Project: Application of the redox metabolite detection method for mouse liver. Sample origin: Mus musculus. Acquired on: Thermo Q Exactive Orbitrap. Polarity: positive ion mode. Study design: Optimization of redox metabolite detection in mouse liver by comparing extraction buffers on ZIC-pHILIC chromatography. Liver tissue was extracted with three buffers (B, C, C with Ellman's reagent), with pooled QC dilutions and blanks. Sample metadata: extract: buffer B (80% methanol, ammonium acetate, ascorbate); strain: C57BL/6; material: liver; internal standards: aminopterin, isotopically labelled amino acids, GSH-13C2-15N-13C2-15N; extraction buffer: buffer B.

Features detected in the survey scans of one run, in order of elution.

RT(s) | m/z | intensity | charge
400 | 204.087 | 9.7e4 | -
400 | 245.161 | 5.8e4 | -
400 | 168.946 | 4.9e4 | -
400 | 224.113 | 3.2e4 | -
400 | 279.180 | 2.9e4 | -
400 | 227.201 | 2.2e4 | -
400 | 131.118 | 2.0e4 | -
401 | 261.144 | 1.5e5 | -
401 | 139.112 | 3.9e4 | -
401 | 250.892 | 3.1e4 | -
401 | 256.175 | 2.6e4 | -
401 | 496.420 | 2.4e4 | -
403 | 187.108 | 5.7e4 | -
403 | 291.253 | 3.7e4 | -
403 | 168.138 | 2.7e4 | -
404 | 238.180 | 2.6e4 | -
404 | 88.022 | 2.6e4 | -
404 | 535.265 | 2.5e4 | -
404 | 127.112 | 2.5e4 | -
404 | 413.266 | 2.4e4 | -
404 | 229.199 | 2.4e4 | -
404 | 251.070 | 2.0e4 | -
406 | 218.987 | 6.0e4 | -
406 | 244.933 | 5.1e4 | -
406 | 344.892 | 3.4e4 | -
406 | 144.175 | 2.9e4 | -
406 | 616.478 | 2.8e4 | -
406 | 293.196 | 2.6e4 | -
406 | 191.128 | 2.2e4 | -
406 | 96.957 | 1.9e4 | -
407 | 282.119 | 9.6e4 | -
407 | 280.162 | 3.5e4 | -
407 | 136.950 | 3.1e4 | -
407 | 154.086 | 3.1e4 | -
407 | 173.067 | 3.0e4 | -
407 | 180.044 | 2.8e4 | -
407 | 550.217 | 2.7e4 | -
407 | 180.087 | 2.4e4 | -
407 | 195.138 | 2.2e4 | -
407 | 464.144 | 2.1e4 | -
409 | 175.023 | 1.1e5 | -
409 | 190.050 | 4.4e4 | -
409 | 367.143 | 3.8e4 | -
409 | 249.206 | 2.8e4 | -
409 | 483.409 | 2.3e4 | -
409 | 140.959 | 2.2e4 | -
409 | 236.149 | 2.2e4 | -
410 | 197.005 | 8.3e4 | -
410 | 247.227 | 3.1e4 | -
410 | 153.041 | 2.8e4 | -
412 | 127.050 | 1.7e5 | -
412 | 188.128 | 1.2e5 | -
412 | 144.928 | 1.1e5 | -
412 | 628.550 | 5.1e4 | -
412 | 177.140 | 5.0e4 | -
412 | 123.117 | 3.8e4 | -
412 | 214.191 | 3.6e4 | -
412 | 221.138 | 2.5e4 | -
412 | 200.201 | 2.5e4 | -
413 | 177.157 | 4.7e4 | -
413 | 211.169 | 3.7e4 | -
413 | 266.915 | 3.2e4 | -
413 | 277.180 | 2.9e4 | -
413 | 242.284 | 2.8e4 | -
413 | 685.203 | 2.6e4 | -
413 | 173.056 | 2.5e4 | -
413 | 81.045 | 2.4e4 | -
413 | 125.107 | 2.1e4 | -
413 | 178.131 | 2.1e4 | -
415 | 188.103 | 4.1e4 | -
415 | 277.237 | 2.6e4 | -
415 | 338.342 | 2.6e4 | -
415 | 405.300 | 2.4e4 | -
416 | 175.071 | 1.2e5 | -
416 | 160.097 | 9.4e4 | -
416 | 234.918 | 9.0e4 | -
416 | 217.118 | 4.6e4 | -
416 | 173.119 | 3.0e4 | -
416 | 445.120 | 2.6e4 | -
416 | 185.154 | 2.5e4 | -
416 | 187.133 | 2.4e4 | -
416 | 137.133 | 2.0e4 | -
418 | 304.103 | 1.4e5 | -
418 | 158.045 | 8.6e4 | -
418 | 244.079 | 6.4e4 | -
418 | 257.074 | 4.7e4 | -
418 | 197.053 | 4.2e4 | -
418 | 197.154 | 2.8e4 | -
418 | 195.038 | 2.5e4 | -
418 | 222.113 | 2.3e4 | -
419 | 237.052 | 3.1e4 | -
419 | 185.117 | 2.7e4 | -
419 | 243.170 | 2.7e4 | -
419 | 294.264 | 2.1e4 | -
421 | 177.087 | 6.0e4 | -
421 | 390.076 | 5.8e4 | -
421 | 192.074 | 3.4e4 | -
421 | 444.308 | 2.4e4 | -
421 | 436.304 | 2.3e4 | -
421 | 96.957 | 2.0e4 | -
422 | 185.165 | 5.4e4 | -
422 | 202.043 | 5.4e4 | -
422 | 362.211 | 4.3e4 | -
422 | 221.075 | 3.6e4 | -
424 | 176.092 | 4.4e4 | -
424 | 170.118 | 2.5e4 | -
424 | 270.279 | 2.1e4 | -
425 | 162.050 | 9.7e4 | -
425 | 77.091 | 5.7e4 | -
425 | 101.107 | 3.9e4 | -
425 | 369.097 | 3.4e4 | -
425 | 214.253 | 3.3e4 | -
425 | 177.051 | 3.2e4 | -
425 | 220.178 | 2.7e4 | -
425 | 262.165 | 2.5e4 | -
425 | 157.122 | 2.2e4 | -
427 | 116.071 | 1.8e5 | -
427 | 164.067 | 7.5e4 | -
427 | 332.170 | 3.6e4 | -
427 | 621.439 | 3.3e4 | -
427 | 601.522 | 3.0e4 | -
427 | 658.510 | 2.2e4 | -
428 | 284.099 | 1.4e5 | -
428 | 288.203 | 6.0e4 | -
428 | 170.165 | 5.8e4 | -
428 | 322.055 | 4.9e4 | -
428 | 276.144 | 2.8e4 | -
428 | 277.180 | 2.8e4 | -
428 | 154.134 | 2.4e4 | -
428 | 338.342 | 2.2e4 | -
430 | 306.081 | 1.4e5 | -
430 | 159.149 | 2.7e4 | -
430 | 549.413 | 2.7e4 | -
430 | 224.113 | 2.6e4 | -
430 | 220.199 | 2.3e4 | -
430 | 125.038 | 2.2e4 | -
431 | 808.146 | 9.9e4 | 1
431 | 332.999 | 3.6e4 | -
431 | 135.081 | 3.4e4 | -
431 | 457.112 | 3.3e4 | -
431 | 358.201 | 3.2e4 | -
431 | 852.108 | 2.7e4 | -
431 | 340.268 | 2.4e4 | -
431 | 208.133 | 2.4e4 | -
431 | 158.190 | 2.3e4 | -
431 | 231.159 | 2.2e4 | -
433 | 152.057 | 1.1e5 | -
433 | 348.070 | 4.5e4 | -
433 | 439.101 | 4.4e4 | -
433 | 439.382 | 2.4e4 | -
433 | 83.086 | 2.1e4 | -
434 | 830.128 | 4.9e4 | -
434 | 824.148 | 4.2e4 | -
434 | 489.361 | 3.1e4 | -
434 | 316.188 | 2.7e4 | -
434 | 341.397 | 2.4e4 | -
434 | 810.599 | 2.3e4 | -
436 | 113.107 | 1.4e5 | -
437 | 172.980 | 6.5e4 | -
437 | 241.117 | 4.3e4 | -
437 | 206.955 | 3.6e4 | -
437 | 155.154 | 3.5e4 | -
439 | 240.109 | 1.9e5 | -
439 | 262.091 | 1.0e5 | -
439 | 242.125 | 6.4e4 | -
439 | 177.141 | 6.2e4 | -
439 | 257.124 | 5.5e4 | -
439 | 448.350 | 3.2e4 | -
439 | 156.077 | 3.0e4 | -
439 | 452.395 | 2.9e4 | -
439 | 141.066 | 2.6e4 | -
439 | 164.136 | 2.4e4 | -
439 | 178.131 | 2.4e4 | -
439 | 209.165 | 2.1e4 | -
440 | 218.139 | 7.3e4 | -
440 | 192.123 | 7.0e4 | -
440 | 235.038 | 5.0e4 | -
440 | 537.355 | 3.5e4 | -
440 | 111.055 | 2.7e4 | -
440 | 364.117 | 2.7e4 | -
440 | 314.147 | 2.3e4 | -
440 | 445.119 | 2.1e4 | -
442 | 182.190 | 9.2e4 | -
442 | 116.066 | 5.6e4 | -
442 | 264.107 | 4.0e4 | -
442 | 99.055 | 3.9e4 | -
442 | 139.075 | 3.2e4 | -
442 | 254.971 | 3.0e4 | -
442 | 177.091 | 2.8e4 | -
442 | 457.158 | 2.7e4 | -
442 | 156.102 | 2.6e4 | -
442 | 229.199 | 2.2e4 | -
443 | 155.043 | 1.6e5 | -
443 | 291.105 | 9.6e4 | -
443 | 75.076 | 6.2e4 | -
443 | 270.217 | 4.4e4 | -
443 | 236.072 | 4.2e4 | -
443 | 276.126 | 3.3e4 | -
443 | 206.102 | 2.8e4 | -
443 | 102.055 | 2.0e4 | -
